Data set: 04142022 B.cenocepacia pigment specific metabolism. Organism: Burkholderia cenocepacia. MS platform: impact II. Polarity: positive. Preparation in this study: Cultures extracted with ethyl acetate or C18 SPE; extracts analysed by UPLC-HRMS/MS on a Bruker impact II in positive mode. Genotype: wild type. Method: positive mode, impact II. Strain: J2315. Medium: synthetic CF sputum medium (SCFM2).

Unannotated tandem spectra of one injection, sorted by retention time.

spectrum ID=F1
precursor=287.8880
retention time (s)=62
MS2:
81.0438,6%
110.0581,9%
111.0657,4%
123.0659,56%
187.0975,7%
201.1131,9%
202.1206,7%
217.1078,5%
229.1082,24%
230.1161,44%
233.1027,25%
245.1031,55%
247.1199,11%
257.1030,39%
258.1109,4%
261.0978,100%
262.1047,5%
275.1136,69%

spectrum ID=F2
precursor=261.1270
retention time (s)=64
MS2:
70.0641,5%
84.0795,6%
107.0486,19%
136.0753,22%
261.1293,100%

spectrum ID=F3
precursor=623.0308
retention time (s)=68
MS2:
125.9910,12%
289.9422,21%
290.9261,11%
291.9386,11%
331.9559,26%
351.9602,24%
373.9662,12%
393.9720,41%
413.9775,23%
415.9731,25%
455.9874,26%
457.9837,10%
475.9955,30%
477.9902,51%
540.0065,74%
541.0067,11%
558.0175,27%
623.0320,100%

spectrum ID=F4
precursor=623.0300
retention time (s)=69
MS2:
269.9367,14%
274.9327,14%
289.9438,24%
290.9276,12%
291.9384,10%
329.9591,14%
331.9537,31%
333.9519,11%
351.9601,21%
393.9710,47%
413.9774,26%
415.9737,25%
455.9873,27%
475.9950,34%
477.9906,57%
540.0065,90%
558.0166,27%
623.0322,100%

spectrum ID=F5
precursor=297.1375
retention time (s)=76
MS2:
86.0962,7%
110.0341,4%
136.0615,8%
164.0929,12%
180.0876,100%
181.0908,13%

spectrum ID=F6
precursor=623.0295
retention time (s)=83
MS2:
125.9910,11%
269.9363,17%
289.9440,21%
290.9270,14%
291.9389,11%
331.9537,30%
333.9487,12%
351.9597,20%
353.9540,10%
393.9703,43%
413.9764,27%
415.9718,29%
455.9882,34%
475.9932,33%
477.9895,54%
540.0059,90%
558.0168,29%
623.0312,100%

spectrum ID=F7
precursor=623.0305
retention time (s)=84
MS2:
125.9905,9%
269.9368,11%
289.9432,13%
290.9271,9%
291.9397,9%
331.9535,24%
351.9597,15%
353.9581,9%
393.9701,34%
413.9765,21%
415.9726,18%
455.9870,22%
475.9931,30%
477.9899,40%
540.0060,68%
541.0098,9%
558.0166,27%
623.0315,100%

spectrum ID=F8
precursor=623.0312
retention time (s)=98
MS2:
125.9908,12%
269.9373,14%
289.9442,17%
291.9390,10%
311.9463,9%
329.9594,9%
331.9531,26%
351.9622,16%
393.9715,42%
413.9771,25%
415.9723,24%
455.9876,34%
475.9943,30%
477.9899,40%
540.0067,89%
541.0086,12%
558.0172,32%
623.0320,100%

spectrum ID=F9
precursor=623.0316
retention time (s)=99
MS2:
125.9909,13%
289.9443,15%
290.9278,11%
311.9469,8%
329.9557,9%
331.9530,26%
351.9588,13%
373.9627,9%
393.9709,35%
413.9763,24%
415.9721,20%
455.9861,19%
475.9923,32%
477.9897,36%
540.0059,76%
541.0094,8%
558.0161,30%
623.0319,100%

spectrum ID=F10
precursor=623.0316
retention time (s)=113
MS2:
125.9914,9%
269.9374,12%
287.9476,9%
289.9438,13%
291.9384,9%
329.9585,9%
331.9545,21%
351.9607,12%
353.9573,8%
393.9710,34%
413.9767,23%
415.9723,21%
455.9880,25%
475.9937,30%
477.9903,40%
540.0069,70%
558.0179,21%
623.0314,100%

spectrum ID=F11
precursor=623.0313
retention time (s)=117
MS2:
125.9913,10%
269.9370,13%
287.9468,10%
289.9426,12%
329.9594,9%
331.9545,25%
351.9566,14%
393.9733,30%
413.9784,20%
415.9734,20%
455.9881,28%
457.9851,10%
475.9948,34%
477.9902,45%
540.0057,80%
541.0098,11%
558.0175,27%
623.0314,100%

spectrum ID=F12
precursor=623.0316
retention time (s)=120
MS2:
125.9907,11%
269.9394,10%
289.9427,15%
290.9284,10%
329.9575,11%
331.9543,24%
351.9608,22%
353.9556,9%
393.9716,40%
413.9772,28%
415.9735,25%
455.9882,34%
457.9860,10%
475.9946,35%
477.9894,41%
540.0062,83%
558.0180,32%
623.0320,100%

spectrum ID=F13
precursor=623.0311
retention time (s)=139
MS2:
125.9903,9%
269.9380,9%
289.9438,13%
291.1446,17%
291.9393,8%
331.9536,21%
351.9600,14%
373.9660,10%
393.9704,33%
413.9793,22%
415.9733,18%
455.9868,22%
475.9940,31%
477.9910,35%
540.0063,61%
541.0087,10%
558.0165,26%
623.0319,100%

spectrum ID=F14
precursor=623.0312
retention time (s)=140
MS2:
269.9356,13%
287.9467,11%
289.9435,13%
290.9288,11%
291.1454,17%
291.9383,11%
331.9547,26%
351.9613,16%
393.9706,42%
413.9778,31%
415.9742,20%
455.9867,32%
457.9870,11%
475.9941,25%
477.9905,45%
540.0072,73%
558.0187,26%
623.0313,100%

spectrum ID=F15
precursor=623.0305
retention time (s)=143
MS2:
125.9911,14%
269.9377,13%
289.9436,18%
291.1470,23%
291.9398,10%
329.9582,11%
331.9552,29%
351.9610,15%
393.9710,37%
413.9774,28%
415.9742,26%
455.9859,20%
475.9950,32%
477.9900,42%
540.0067,82%
541.0088,13%
558.0169,31%
623.0314,100%

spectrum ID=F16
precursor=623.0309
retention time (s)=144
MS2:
289.9442,19%
290.9280,10%
291.1455,30%
309.9523,10%
329.9582,15%
331.9543,25%
333.9482,12%
351.9620,17%
393.9715,46%
413.9779,27%
415.9738,21%
455.9892,26%
475.9936,35%
477.9896,44%
540.0065,83%
541.0077,12%
558.0176,29%
623.0327,100%

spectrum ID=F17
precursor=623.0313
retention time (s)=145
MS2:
125.9910,15%
269.9371,14%
287.9475,11%
289.9439,21%
290.9266,14%
291.1456,17%
331.9551,24%
351.9613,17%
373.9653,11%
393.9715,38%
413.9780,23%
415.9735,21%
455.9881,24%
475.9943,32%
477.9890,50%
540.0073,71%
558.0178,23%
623.0312,100%

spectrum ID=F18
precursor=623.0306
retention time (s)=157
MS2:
125.9916,10%
269.9390,12%
289.9440,14%
290.9247,9%
291.9390,12%
331.9525,23%
351.9593,16%
353.9540,9%
393.9713,32%
395.9672,8%
413.9779,26%
415.9725,17%
455.9891,21%
475.9948,26%
477.9882,32%
540.0049,69%
558.0178,22%
623.0325,100%

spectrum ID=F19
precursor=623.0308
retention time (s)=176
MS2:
125.9912,9%
269.9388,11%
287.9482,11%
289.9431,17%
290.9279,10%
291.1436,11%
331.9539,27%
351.9595,18%
393.9698,33%
413.9775,25%
415.9738,15%
455.9877,26%
475.9944,28%
477.9883,34%
540.0061,62%
541.0118,9%
558.0154,27%
623.0298,100%

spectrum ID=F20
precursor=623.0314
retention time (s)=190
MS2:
186.9634,11%
269.9370,11%
287.9487,10%
289.9453,16%
290.9284,11%
291.1449,14%
331.9548,28%
351.9576,13%
393.9719,44%
413.9773,24%
415.9736,18%
455.9872,27%
475.9925,27%
477.9908,32%
540.0070,74%
541.0079,14%
558.0162,28%
623.0317,100%

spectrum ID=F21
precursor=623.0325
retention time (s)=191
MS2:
125.9905,14%
269.9352,14%
287.9456,10%
289.9438,14%
290.9279,10%
291.1466,16%
311.9460,11%
331.9547,27%
351.9595,22%
393.9708,36%
413.9760,25%
415.9747,24%
455.9876,30%
475.9926,31%
477.9883,45%
540.0061,80%
558.0156,31%
623.0305,100%

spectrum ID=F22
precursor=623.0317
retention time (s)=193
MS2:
125.9910,15%
269.9369,16%
289.9440,17%
290.9282,14%
291.1462,11%
291.9386,13%
331.9543,22%
351.9599,17%
373.9645,13%
393.9697,40%
413.9771,27%
415.9715,27%
455.9879,30%
475.9925,26%
477.9881,51%
540.0063,85%
558.0161,32%
623.0326,100%

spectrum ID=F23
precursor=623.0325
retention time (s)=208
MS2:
269.9380,11%
274.9319,10%
289.9429,13%
290.9261,9%
291.1469,16%
331.9541,24%
351.9611,18%
353.9550,10%
393.9720,34%
413.9775,20%
415.9740,13%
455.9869,28%
475.9942,31%
477.9894,33%
540.0068,76%
541.0117,8%
558.0162,24%
623.0301,100%

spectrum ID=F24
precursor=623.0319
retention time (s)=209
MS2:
125.9900,13%
269.9347,12%
289.9435,18%
290.9264,11%
291.1437,18%
291.9394,12%
331.9549,16%
351.9604,18%
373.9650,11%
393.9715,38%
413.9768,17%
415.9736,19%
455.9863,28%
475.9950,25%
477.9902,39%
540.0059,77%
558.0171,26%
623.0314,100%

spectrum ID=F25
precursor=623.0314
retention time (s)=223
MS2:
125.9910,13%
269.9370,13%
287.9470,11%
289.9431,19%
290.9260,11%
291.9388,12%
331.9536,28%
351.9598,16%
393.9720,50%
413.9763,26%
415.9720,21%
455.9892,28%
457.9832,13%
475.9942,34%
477.9909,41%
540.0068,80%
558.0175,39%
623.0306,100%

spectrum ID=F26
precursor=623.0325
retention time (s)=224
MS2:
125.9919,9%
269.9377,10%
289.9424,14%
290.9272,10%
291.9392,10%
331.9555,25%
333.9490,9%
351.9599,16%
393.9705,38%
413.9774,28%
415.9729,18%
455.9877,29%
457.9853,8%
475.9941,31%
477.9904,42%
540.0062,69%
558.0163,27%
623.0314,100%

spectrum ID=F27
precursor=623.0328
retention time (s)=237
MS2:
125.9913,10%
269.9373,11%
287.9472,9%
289.9449,14%
290.9270,13%
291.9394,9%
311.9484,10%
331.9551,25%
351.9615,17%
393.9705,37%
413.9767,25%
415.9730,16%
455.9892,22%
475.9932,28%
477.9888,40%
540.0067,71%
558.0159,25%
623.0316,100%

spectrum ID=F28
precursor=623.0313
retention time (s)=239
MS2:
125.9911,10%
269.9355,8%
289.9426,14%
311.9464,9%
331.9537,29%
351.9617,17%
353.9555,10%
393.9704,38%
413.9781,22%
415.9739,21%
455.9881,28%
457.9832,8%
475.9921,28%
477.9895,36%
540.0075,75%
541.0078,9%
558.0173,34%
623.0311,100%

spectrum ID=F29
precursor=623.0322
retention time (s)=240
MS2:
125.9909,10%
269.9366,14%
289.9438,15%
290.9281,9%
291.9387,11%
329.9594,9%
331.9534,25%
333.9478,10%
351.9594,15%
393.9703,41%
413.9778,25%
415.9714,16%
455.9874,29%
475.9945,31%
477.9903,48%
540.0049,78%
558.0166,25%
623.0312,100%

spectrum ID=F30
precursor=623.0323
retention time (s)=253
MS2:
269.9371,12%
287.9489,9%
289.9431,15%
290.9284,13%
291.9380,11%
331.9540,20%
351.9601,19%
353.9574,9%
393.9711,35%
413.9768,19%
415.9722,24%
455.9876,28%
475.9932,26%
477.9906,41%
540.0067,74%
541.0096,9%
558.0163,31%
623.0309,100%

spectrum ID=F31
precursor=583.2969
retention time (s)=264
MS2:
128.0703,4%
159.1129,13%
187.1077,6%
232.1182,100%
233.1218,11%
352.1871,7%

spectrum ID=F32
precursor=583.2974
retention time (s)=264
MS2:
104.0705,4%
111.0444,5%
128.0700,7%
159.1128,18%
172.0971,5%
187.1077,6%
232.1181,100%
233.1216,10%
352.1858,6%

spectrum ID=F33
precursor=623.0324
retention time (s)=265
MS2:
269.9377,10%
289.9444,13%
290.9294,10%
291.9400,10%
331.9547,22%
351.9616,16%
353.9547,11%
373.9670,9%
393.9713,39%
413.9770,22%
415.9715,16%
455.9876,32%
475.9977,24%
477.9893,36%
540.0065,81%
541.0119,11%
558.0165,29%
623.0323,100%

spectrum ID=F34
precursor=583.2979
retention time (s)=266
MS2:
111.0436,4%
128.0706,4%
159.1133,15%
187.1074,6%
232.1182,100%
233.1219,11%
352.1876,8%

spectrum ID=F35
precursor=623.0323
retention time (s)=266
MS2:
269.9374,12%
289.9434,14%
290.9258,8%
291.9387,12%
331.9534,17%
351.9606,14%
352.9478,8%
393.9696,32%
395.9658,7%
413.9777,23%
415.9723,20%
455.9885,20%
475.9940,24%
477.9896,35%
540.0057,67%
541.0089,7%
558.0174,21%
623.0312,100%

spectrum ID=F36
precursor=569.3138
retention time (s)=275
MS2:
84.0794,4%
291.1457,10%
569.3152,100%

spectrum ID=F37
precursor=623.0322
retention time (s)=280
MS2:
125.9917,10%
269.9377,12%
289.9415,15%
329.9597,9%
331.9544,20%
333.9490,10%
351.9602,16%
353.9566,9%
393.9714,37%
413.9773,25%
415.9740,20%
455.9884,31%
475.9949,32%
477.9897,43%
540.0070,73%
541.0100,11%
558.0165,28%
623.0317,100%

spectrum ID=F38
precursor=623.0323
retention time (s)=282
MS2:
125.9913,11%
269.9376,12%
289.9446,21%
290.9294,12%
331.9549,27%
333.9487,11%
351.9610,16%
373.9658,12%
393.9716,40%
395.9652,10%
413.9777,26%
415.9724,18%
455.9876,31%
475.9942,28%
477.9904,40%
540.0063,79%
558.0184,26%
623.0319,100%

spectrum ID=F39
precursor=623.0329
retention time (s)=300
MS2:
125.9917,14%
287.9482,10%
289.9448,23%
291.9385,13%
329.9595,11%
331.9542,26%
351.9605,18%
353.9572,17%
393.9720,40%
413.9765,24%
415.9720,18%
455.9873,29%
475.9946,32%
477.9885,41%
540.0070,89%
541.0081,11%
558.0151,28%
623.0332,100%

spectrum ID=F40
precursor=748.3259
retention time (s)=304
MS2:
128.1067,11%
153.0660,11%
166.0494,7%
184.0602,6%
196.1085,31%
208.1093,6%
209.0923,30%
222.1244,10%
224.1026,8%
226.1189,57%
227.1225,7%
237.0864,7%
254.1144,19%
255.0979,20%
280.1670,12%
308.1607,17%
449.2146,18%
748.3233,100%

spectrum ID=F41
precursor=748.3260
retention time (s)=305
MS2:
128.1068,12%
153.0660,14%
166.0497,8%
181.0610,10%
196.1085,33%
208.1088,7%
209.0926,30%
222.1238,11%
224.1045,6%
226.1190,59%
227.1218,7%
237.0869,9%
254.1136,18%
255.0985,20%
280.1660,16%
308.1607,18%
449.2148,16%
748.3247,100%

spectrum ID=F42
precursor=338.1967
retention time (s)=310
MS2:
93.0331,15%
110.0596,12%
123.0661,52%
187.0985,8%
188.1060,7%
215.0941,20%
216.1006,15%
231.0897,27%
246.9998,9%
259.0834,7%
295.0182,11%
302.1752,9%
308.9988,7%
320.1875,7%
323.0148,100%
324.0182,14%
325.0127,48%
338.1971,39%

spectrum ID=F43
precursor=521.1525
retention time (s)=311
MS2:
84.0813,6%
86.0965,5%
123.0664,14%
167.0171,10%
168.0239,6%
181.0870,4%
213.0045,10%
214.0100,5%
231.0154,38%
232.0176,7%
245.1033,6%
291.1460,100%
292.1496,16%
521.1526,63%

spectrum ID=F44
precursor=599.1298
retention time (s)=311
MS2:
123.0657,6%
245.9482,6%
257.9484,42%
258.9544,13%
259.9434,7%
260.9386,6%
272.9715,5%
275.9582,29%
276.9627,5%
277.9559,5%
290.9822,6%
291.1457,100%
292.1484,13%
308.9932,14%
599.1293,72%

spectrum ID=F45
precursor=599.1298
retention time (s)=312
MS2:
123.0658,6%
245.9477,5%
257.9478,47%
258.9542,12%
260.9348,5%
272.9709,5%
275.9590,32%
290.9816,5%
291.1453,100%
292.1482,16%
308.9925,15%
599.1291,67%

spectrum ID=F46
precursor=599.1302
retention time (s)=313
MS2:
123.0663,7%
245.9477,5%
257.9479,46%
258.9549,11%
259.9443,5%
260.9353,5%
272.9717,6%
275.9588,33%
290.9810,4%
291.1459,100%
292.1505,14%
308.9931,18%
599.1296,69%

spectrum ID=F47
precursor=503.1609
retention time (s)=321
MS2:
84.0806,5%
359.1354,13%
396.1437,10%
415.1431,8%
443.1379,13%
503.1592,100%

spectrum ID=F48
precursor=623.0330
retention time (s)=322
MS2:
125.9911,15%
269.9390,14%
287.9485,13%
289.9431,20%
290.9280,16%
331.9551,36%
351.9604,22%
393.9713,43%
413.9770,23%
415.9720,25%
455.9878,29%
457.9843,14%
475.9932,30%
477.9906,51%
540.0067,83%
541.0145,14%
558.0161,33%
623.0321,100%

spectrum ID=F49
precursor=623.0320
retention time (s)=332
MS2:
125.9911,12%
269.9370,12%
289.9442,14%
331.9536,28%
333.9501,11%
351.9599,18%
353.9573,11%
373.9637,11%
393.9719,42%
395.9674,10%
413.9771,25%
415.9742,26%
455.9880,25%
475.9943,34%
477.9887,49%
540.0059,72%
558.0156,28%
623.0309,100%

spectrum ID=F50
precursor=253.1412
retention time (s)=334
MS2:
164.0154,4%
210.0046,11%
251.1271,28%
253.1418,100%

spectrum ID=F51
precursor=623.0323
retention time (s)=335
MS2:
269.9370,13%
289.9431,12%
290.9267,9%
291.9389,14%
329.9589,9%
331.9539,29%
351.9604,16%
373.9625,10%
393.9724,47%
413.9790,25%
415.9738,19%
455.9873,23%
475.9951,23%
477.9886,38%
540.0065,74%
541.0081,11%
558.0154,29%
623.0302,100%

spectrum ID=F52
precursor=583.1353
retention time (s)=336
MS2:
123.0669,7%
184.9722,7%
199.9961,10%
212.9676,6%
227.9907,12%
230.9785,6%
246.0023,16%
274.9874,6%
291.1457,100%
292.1489,14%
292.9980,34%
294.0008,5%
354.0942,4%
583.1340,73%

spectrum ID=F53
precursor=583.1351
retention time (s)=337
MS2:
123.0661,9%
184.9753,7%
199.9974,9%
212.9693,6%
213.0226,5%
227.9911,15%
230.9768,5%
246.0014,21%
259.9632,4%
274.9876,8%
291.1456,100%
292.1482,13%
292.9980,37%
294.0005,5%
354.0943,4%
583.1344,70%

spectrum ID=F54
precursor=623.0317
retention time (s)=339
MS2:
125.9911,16%
155.0800,9%
269.9378,10%
289.9432,18%
290.9284,15%
329.9578,8%
331.9543,23%
351.9607,17%
353.9552,15%
393.9707,36%
413.9767,23%
415.9731,22%
455.9868,24%
475.9911,29%
477.9886,44%
540.0077,74%
558.0161,25%
623.0306,100%

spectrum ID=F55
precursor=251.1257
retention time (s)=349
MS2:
120.0444,4%
174.0550,3%
202.0518,5%
251.1257,100%

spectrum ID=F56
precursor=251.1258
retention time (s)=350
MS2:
120.0454,3%
148.0391,2%
174.0558,3%
202.0503,4%
251.1259,100%

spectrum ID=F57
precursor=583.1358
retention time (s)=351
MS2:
123.0664,10%
184.9734,7%
199.9967,14%
203.0016,4%
212.9681,7%
227.9914,13%
230.9789,5%
246.0017,14%
259.9634,11%
274.9873,6%
291.1462,100%
292.1484,15%
292.9975,43%
583.1350,86%

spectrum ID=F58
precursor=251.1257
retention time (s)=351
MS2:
120.0450,2%
146.0598,2%
174.0551,3%
202.0516,5%
251.1258,100%

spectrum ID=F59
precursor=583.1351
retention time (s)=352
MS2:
123.0662,6%
184.9748,9%
196.9724,5%
199.9964,11%
212.9674,7%
213.0219,5%
227.9921,14%
230.9800,7%
246.0016,18%
246.9973,7%
259.9633,8%
274.9876,10%
291.1458,100%
292.1481,16%
292.9972,38%
583.1348,88%

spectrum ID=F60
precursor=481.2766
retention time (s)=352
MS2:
251.1259,100%
252.1290,12%
253.1417,61%
